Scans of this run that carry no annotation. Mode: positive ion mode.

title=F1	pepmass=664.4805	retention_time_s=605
M/Z;I(rel)
177.1347;9
219.1239;5
219.1750;24
220.1757;8
241.0760;5
245.0954;6
247.2048;7
259.1353;4
278.1347;9
283.1559;5
288.1149;5
301.1605;7
316.1884;5
336.2106;5
344.1889;5
353.2631;6
380.2137;11
381.2114;6
391.2639;4
391.3668;4
439.2075;6
440.2220;12
492.3419;12
493.3427;5
508.3563;6
511.3492;4
550.3660;9
551.3251;5
552.3518;64
553.3565;14
554.3576;6
661.4532;6
661.5103;5
661.6276;6
662.5020;34
664.4784;100

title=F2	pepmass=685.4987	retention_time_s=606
M/Z;I(rel)
178.1659;4
185.1242;6
199.1578;4
212.0635;4
219.1751;4
223.0988;5
223.1984;4
231.2109;5
240.1518;4
263.2361;4
287.0064;4
296.1324;4
296.1820;4
300.2809;4
313.2703;5
321.2944;5
328.1133;4
349.2358;11
397.3813;4
414.2474;4
440.1702;4
467.3756;7
491.4048;4
505.3456;5
507.4059;12
533.4034;4
555.3900;4
585.4174;5
591.5250;8
591.5577;5
653.5090;4
682.4681;4
683.4214;4
683.4797;6
683.5367;7
685.5018;100

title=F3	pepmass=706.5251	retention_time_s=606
M/Z;I(rel)
171.1068;4
252.2660;5
272.1303;6
275.1630;5
280.1531;7
288.1361;5
306.1301;7
319.1693;4
324.1639;5
334.1201;5
352.1396;6
355.0668;6
357.0649;5
377.3107;7
412.4007;4
418.2510;8
433.3156;5
436.2779;8
482.2753;20
483.2803;6
563.5228;8
564.4982;6
576.3860;8
589.5297;5
590.3042;5
591.5247;16
592.5263;5
594.3954;44
595.4062;14
596.3994;6
605.4135;5
673.4681;5
703.4992;6
703.5433;6
704.5189;5
706.5247;100

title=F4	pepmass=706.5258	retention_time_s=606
M/Z;I(rel)
195.0982;6
236.1681;6
237.2246;6
269.1892;7
278.1365;7
283.2983;7
299.0636;6
306.1357;11
323.2076;6
334.1297;12
352.1342;14
355.0687;9
370.1549;8
377.3191;11
420.2605;7
433.3076;11
438.2930;6
439.2889;7
464.2670;6
482.2754;42
484.2773;7
548.3980;7
550.4030;7
563.5049;7
564.5134;10
565.3361;11
576.3736;6
589.5219;6
591.5336;9
594.3962;70
595.4032;30
605.4379;7
691.4807;17
704.4952;7
704.9661;6
706.5238;100

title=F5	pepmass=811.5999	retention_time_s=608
M/Z;I(rel)
184.0715;62
216.1869;13
244.1707;14
257.2311;14
260.2544;12
272.1613;15
277.1058;16
290.1728;13
293.2826;12
298.1411;20
299.2573;11
316.1518;25
318.1680;13
320.1521;19
334.1576;22
344.1443;20
352.1769;16
360.1462;15
361.1494;21
362.1583;100
363.1628;35
367.0886;11
380.1727;43
390.2364;15
409.2917;12
436.2315;27
465.3263;12
480.3633;11
521.3860;27
604.4707;12
678.4667;11
713.5562;11
749.5047;12
750.7051;11
754.5396;13
792.6377;11

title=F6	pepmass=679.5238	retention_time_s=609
M/Z;I(rel)
177.1083;8
206.1234;7
233.1274;11
279.1307;16
279.2148;8
327.0743;25
335.1969;55
336.2039;7
345.2746;9
353.2119;25
391.2611;100
392.2630;47
398.3245;7
410.2682;9
425.1903;13
439.1979;15
453.2173;22
465.3321;58
466.3371;7
483.3471;16
491.3716;10
513.3293;8
521.3927;28
522.3975;9
551.3325;35
551.3890;7
563.4991;14
564.5099;9
565.3458;9
566.3477;9
567.4000;8
595.4641;46
596.4713;18
597.4739;9
677.4718;25
679.5250;42

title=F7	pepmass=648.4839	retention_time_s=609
M/Z;I(rel)
177.0879;100
178.0893;11
193.1196;48
194.1155;17
226.1305;11
245.1155;20
263.1281;14
265.1800;36
286.1428;53
287.1433;23
304.1486;13
309.2010;47
310.2094;12
314.2784;11
322.1635;29
332.1555;12
332.2224;19
337.2349;47
338.2439;10
350.1534;16
350.2365;10
360.2107;11
361.2100;10
364.3541;10
378.2248;92
379.2260;25
406.2218;37
434.2897;19
462.2872;20
469.3417;20
470.3499;10
490.3501;16
629.4697;12
646.6279;11
646.6597;10
648.4772;40

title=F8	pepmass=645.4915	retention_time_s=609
M/Z;I(rel)
177.0898;100
178.0893;17
190.1264;31
193.1196;85
201.0336;52
211.0663;15
222.1118;14
245.1183;18
265.1777;60
265.2182;14
266.1748;24
286.1433;78
309.2003;76
310.2054;15
313.1996;14
313.2701;48
332.2306;13
337.2350;63
349.2849;13
360.2144;27
364.3486;13
377.1790;12
377.3176;13
378.2289;66
388.2688;13
393.3233;16
397.2899;21
406.2333;15
411.3717;13
425.3176;16
469.3427;40
518.3359;13
550.3911;18
559.3967;17
575.5055;12
595.5934;14

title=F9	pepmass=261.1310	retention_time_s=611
M/Z;I(rel)
224.2057;16
230.1138;15
242.1913;5
261.1279;100

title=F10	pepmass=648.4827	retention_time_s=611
M/Z;I(rel)
188.1152;11
190.1242;23
191.1217;8
193.1161;14
202.1326;8
207.0975;7
217.1234;14
226.1222;28
237.1261;7
245.1148;23
258.1533;11
276.1584;14
277.1621;10
286.1427;100
287.1491;20
290.1373;11
291.1289;8
304.1555;54
322.1650;51
323.1644;11
342.2109;7
350.1580;15
360.2231;13
361.2176;7
378.2265;82
379.2306;20
388.2728;8
406.2187;60
407.2383;12
434.2905;15
462.2841;14
463.2843;10
490.3611;14
509.4661;8
519.3662;32
648.4872;23

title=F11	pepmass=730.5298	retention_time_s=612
M/Z;I(rel)
183.0814;4
191.1838;4
193.0852;6
195.0096;4
195.1008;8
197.1185;5
217.1235;4
221.0818;7
237.0727;12
239.0903;25
240.0951;3
241.1032;4
253.1038;4
255.1039;4
257.1003;16
275.1442;3
281.1030;10
287.1343;3
297.1234;5
299.1140;3
308.3296;5
327.2843;4
341.2162;7
353.1550;3
369.2301;7
453.3344;4
487.3894;4
593.3643;4
616.3829;4
618.3870;13
619.3943;5
652.4421;4
673.4470;5
727.5170;4
728.5073;13
730.5232;100

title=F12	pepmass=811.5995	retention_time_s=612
M/Z;I(rel)
171.0765;8
184.0687;24
203.0702;8
263.2516;9
265.1073;8
288.1664;13
290.1725;15
309.1255;9
316.1507;15
320.1476;29
321.1513;15
323.1104;11
324.9598;8
334.1646;12
338.1646;8
344.1559;26
352.1533;8
360.1387;11
362.1589;100
363.1698;8
380.1698;35
400.2394;9
436.2303;13
437.3431;8
450.2796;8
475.2361;8
493.3721;8
523.5092;9
524.4835;8
625.5092;9
626.5303;10
747.4937;10
754.5230;7
807.6386;9
808.5646;8
809.6216;8

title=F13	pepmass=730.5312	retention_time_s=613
M/Z;I(rel)
193.0853;3
215.1773;3
219.0688;5
221.0802;7
237.0780;7
238.0739;3
239.0930;23
247.1538;5
255.1083;6
267.1941;3
277.2157;3
281.1052;3
287.2051;3
290.1386;4
333.1983;3
355.1881;3
359.2254;3
369.2323;3
391.3260;3
401.2303;4
453.3405;3
471.3848;3
473.3703;4
510.4064;3
544.3418;3
551.3835;3
561.4324;4
575.4984;3
591.5293;3
617.3918;3
618.4020;4
667.5375;5
727.4955;4
727.6041;4
728.5140;15
730.5242;100

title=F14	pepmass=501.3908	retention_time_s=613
M/Z;I(rel)
181.1322;6
214.2147;4
215.1593;4
215.1805;4
226.1775;3
263.2021;3
298.1451;3
331.3274;2
335.1793;2
347.1121;2
383.1143;3
415.3530;4
427.1530;2
428.0824;2
446.2076;5
449.8784;2
451.2674;4
463.3835;3
469.1080;2
469.3626;100
470.3747;25
470.4539;2
471.3725;6
486.4588;6
487.3252;3
498.4872;3
499.2915;5
499.4685;4
499.5099;3
501.3936;74

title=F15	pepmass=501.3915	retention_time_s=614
M/Z;I(rel)
184.2031;3
189.1643;3
207.0247;3
225.0218;3
237.1670;3
249.1483;3
264.1289;3
331.3282;2
391.8336;3
400.3578;2
440.1511;3
457.2752;2
469.3047;5
469.3645;90
470.3642;17
471.3752;13
472.1893;2
483.3498;2
485.4005;2
498.4991;6
498.5445;2
499.4367;3
501.3916;100

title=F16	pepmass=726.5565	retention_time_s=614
M/Z;I(rel)
182.0849;15
183.0858;21
210.0824;16
211.0623;27
228.0867;49
237.0783;58
239.0905;33
242.0957;16
244.1317;28
245.1360;13
246.1478;50
274.1413;25
281.1040;17
290.1404;32
291.1416;17
292.1497;23
294.2153;30
317.1234;15
318.1334;53
330.1506;22
331.1631;17
336.1448;100
340.2121;69
347.1836;16
358.2204;41
392.2103;13
442.2778;33
452.3331;28
470.3474;50
512.3588;22
554.4001;59
555.4145;14
589.5198;22
666.5339;48
667.5295;37
723.5211;18

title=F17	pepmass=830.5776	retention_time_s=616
M/Z;I(rel)
184.0775;4
191.1429;3
217.2268;3
224.1540;4
239.1375;4
245.2350;3
260.0949;3
277.1212;3
288.1548;6
289.1869;4
309.2776;4
334.1636;7
335.1787;4
352.1761;8
353.1847;3
356.2100;3
387.2093;3
460.1736;3
469.2856;3
549.3936;3
558.8858;4
599.5683;4
633.4716;3
644.4507;3
648.5789;3
650.5831;5
666.5994;4
669.5901;3
733.5582;3
750.6255;3
768.5556;3
770.5441;13
771.5625;8
798.6948;3
828.5602;18
830.5743;100

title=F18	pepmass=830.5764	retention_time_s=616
M/Z;I(rel)
210.0769;3
215.1415;6
233.1224;3
237.0667;3
239.0962;3
279.1170;3
283.2649;5
291.0855;3
295.1141;3
297.1320;4
306.1721;5
309.2722;4
311.1176;3
333.1583;3
334.1644;14
335.1696;10
351.1681;4
352.1713;4
403.1818;3
524.4728;4
525.4031;3
525.5701;3
604.3289;3
634.9583;3
650.5776;6
658.4232;4
659.4847;3
752.5807;4
768.5254;5
769.5353;3
770.5630;14
795.5820;4
826.5414;5
828.5611;26
828.6449;3
830.5737;100

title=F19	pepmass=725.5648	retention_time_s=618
M/Z;I(rel)
182.0792;6
183.0673;6
202.1214;11
221.1137;9
223.1308;6
230.1236;6
234.1465;5
237.0785;7
244.1368;15
248.1270;19
250.1390;10
266.1407;16
279.1530;5
290.1379;17
294.1339;100
295.1373;10
308.1527;7
309.2887;7
312.1407;16
318.1349;5
336.1429;10
337.1454;8
340.2137;5
445.2484;5
447.3267;6
467.3078;5
505.3514;6
525.4094;5
551.5110;7
555.4136;6
603.5406;12
675.5475;8
709.0261;5
722.4917;7
723.5071;16
723.5710;8

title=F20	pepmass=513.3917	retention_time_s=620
M/Z;I(rel)
180.1816;8
248.0829;3
251.0541;3
278.2549;3
282.2819;4
363.3687;3
394.3978;5
395.2648;2
411.4013;3
435.3536;2
446.4248;3
449.4450;3
474.6626;3
480.3909;2
481.3636;100
481.5295;2
482.3656;15
483.3631;6
484.3661;5
484.4692;3
486.3243;2
495.4813;2
496.4112;3
500.3774;4
504.2670;3
510.5041;3
511.3259;2
511.5014;3
513.3904;74

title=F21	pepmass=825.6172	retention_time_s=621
M/Z;I(rel)
213.1699;3
241.1492;3
243.1363;3
248.1316;4
257.0759;3
260.1674;5
261.1717;3
288.1641;17
290.1734;6
295.1206;3
306.1754;12
307.1553;4
307.1822;3
307.2694;3
314.1316;6
316.1572;20
317.1530;5
323.2123;4
323.2703;4
332.1451;4
334.1649;100
335.1675;18
336.1632;4
340.2130;3
350.1648;5
350.1907;4
352.1757;74
353.1792;14
354.1800;7
383.1517;3
473.3053;4
480.3316;4
481.3294;4
523.4693;5
529.3611;6
622.4146;3

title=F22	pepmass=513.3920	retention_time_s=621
M/Z;I(rel)
168.9940;6
190.0831;7
217.0499;12
230.1212;6
237.1027;4
238.2610;9
251.0893;6
311.1009;6
387.3781;5
431.4276;5
443.9433;6
446.4390;5
465.3396;4
469.3661;5
480.3870;7
481.3652;100
481.6583;7
482.3657;35
483.0648;4
484.4843;5
494.7077;8
496.4247;5
497.3861;4
497.4233;5
500.3781;6
507.9591;4
510.4520;6
510.5089;14
511.5002;4
511.5491;5
513.3903;74

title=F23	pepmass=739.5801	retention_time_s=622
M/Z;I(rel)
195.0630;5
217.1251;6
223.0949;7
231.1172;5
233.1127;4
234.1473;18
240.0931;4
244.1338;14
244.1894;5
251.0900;8
262.1422;10
263.2365;7
274.1867;6
277.2113;5
279.1404;6
280.1607;8
288.1251;14
289.1273;5
290.1384;29
306.1343;26
308.1490;100
309.1504;9
439.2060;6
453.2171;4
549.4946;7
551.3295;7
551.4982;8
552.3297;10
567.3071;9
579.3585;7
599.5036;42
600.5104;8
601.5019;7
677.4584;11
678.4674;12
736.5012;8

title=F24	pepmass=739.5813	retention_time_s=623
M/Z;I(rel)
189.1286;4
198.9760;7
216.1428;4
234.1505;3
242.1346;3
244.1343;7
245.1101;4
245.2265;3
251.0928;8
262.1494;9
263.1442;3
272.1307;3
280.1569;5
288.1199;7
290.1353;22
291.1403;5
299.0572;3
306.1305;12
307.1479;6
308.1489;100
309.1540;23
309.2135;4
310.1514;4
327.2356;3
411.3884;3
420.2765;3
551.3377;5
552.3275;3
579.3621;4
599.5026;14
600.4957;3
677.4778;3
678.4669;4
684.5148;4
719.5366;3
736.5077;3

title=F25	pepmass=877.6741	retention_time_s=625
M/Z;I(rel)
187.1293;3
196.1168;3
265.2508;2
279.9365;2
293.1635;3
299.1098;3
300.2290;3
309.2791;52
310.2837;30
311.2881;9
329.1819;3
354.1696;3
384.3777;3
399.2682;3
431.2377;2
460.2056;2
507.4181;2
533.2414;3
534.2516;3
547.4028;3
583.2433;3
594.2881;2
595.2804;5
611.2933;3
621.4327;3
660.3620;2
675.6546;2
854.6194;3
861.4267;2
873.4932;6
873.5925;5
874.5221;3
874.5981;4
875.4891;3
875.6095;3
877.6737;100

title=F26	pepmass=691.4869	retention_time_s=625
M/Z;I(rel)
241.1559;17
247.0925;17
248.2390;19
251.0418;18
267.1630;19
313.2675;20
327.0757;39
352.2823;18
363.1628;23
381.1907;15
439.2037;56
445.3596;16
453.2172;42
454.2182;21
482.2891;15
493.2505;17
504.3321;16
523.4751;89
526.4474;16
551.3276;18
551.5014;25
552.3248;20
565.3465;100
566.3491;43
575.4956;66
577.3325;15
579.3563;48
580.3489;26
591.5319;21
622.3936;16
675.3859;18
677.4596;16
688.4738;15
688.5198;36
689.4780;24
689.5412;18

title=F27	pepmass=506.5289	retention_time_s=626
M/Z;I(rel)
195.0986;9
242.2837;75
256.2671;10
268.3047;9
269.2981;8
270.3225;8
293.1765;9
310.3085;19
317.2440;11
318.7913;7
324.3273;6
324.3442;8
338.3381;13
352.3578;8
366.3920;9
380.3837;7
385.3255;9
393.2482;17
394.1578;8
395.4034;4
408.7905;12
420.3198;10
423.4431;7
437.3297;3
450.4843;12
465.4812;4
486.4521;8
489.5238;6
489.8094;5
504.3316;5
504.4442;5
504.5137;12
506.5249;100

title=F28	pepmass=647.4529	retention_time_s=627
M/Z;I(rel)
187.0745;7
195.0692;10
202.2050;6
207.2161;7
210.1512;6
211.0592;19
213.0770;55
225.1622;6
229.1946;7
250.1732;6
293.1601;6
305.1512;6
313.1766;6
363.2423;7
364.3553;10
375.3164;14
423.1957;9
425.2219;9
443.4108;7
445.3414;6
475.3047;17
476.3160;13
506.3895;8
519.3596;12
520.3566;6
535.3242;36
535.3726;6
537.3260;7
575.4845;8
576.5093;8
587.4247;49
588.4235;14
589.4509;12
591.5275;6
645.5030;21
647.4504;100

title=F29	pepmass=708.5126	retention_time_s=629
M/Z;I(rel)
173.1072;4
195.1159;4
245.1655;3
253.2163;4
299.2587;6
301.1249;5
327.0652;3
362.0254;5
367.2592;4
373.0804;7
373.3371;5
439.2077;17
453.2180;12
454.2192;8
454.2530;4
454.3561;4
478.3586;4
523.4731;84
551.3265;5
560.4543;4
564.5335;4
565.3466;56
566.3417;6
567.3504;6
579.3599;31
591.5213;6
592.5371;5
593.3972;6
594.3994;6
615.4867;4
636.4245;4
689.4710;13
691.4844;100
692.4882;46
693.4893;8
705.4661;5

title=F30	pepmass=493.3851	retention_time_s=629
M/Z;I(rel)
173.0919;4
199.1006;6
223.1325;5
231.2100;4
269.1349;8
270.1397;4
272.9696;3
275.8036;5
287.1396;2
309.1247;5
325.2920;4
341.2820;3
346.9079;4
381.2611;100
382.2669;15
382.3237;4
405.3632;3
412.3216;3
445.3950;3
477.4337;6
490.2911;4
490.4155;3
491.2687;2
491.4346;8
493.3863;59

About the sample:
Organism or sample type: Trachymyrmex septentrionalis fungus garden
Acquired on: maXis
Run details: material: fungus garden; method: C18 reversed phase, ESI, maXis Q-TOF; extract: dichloromethane/methanol
Dataset: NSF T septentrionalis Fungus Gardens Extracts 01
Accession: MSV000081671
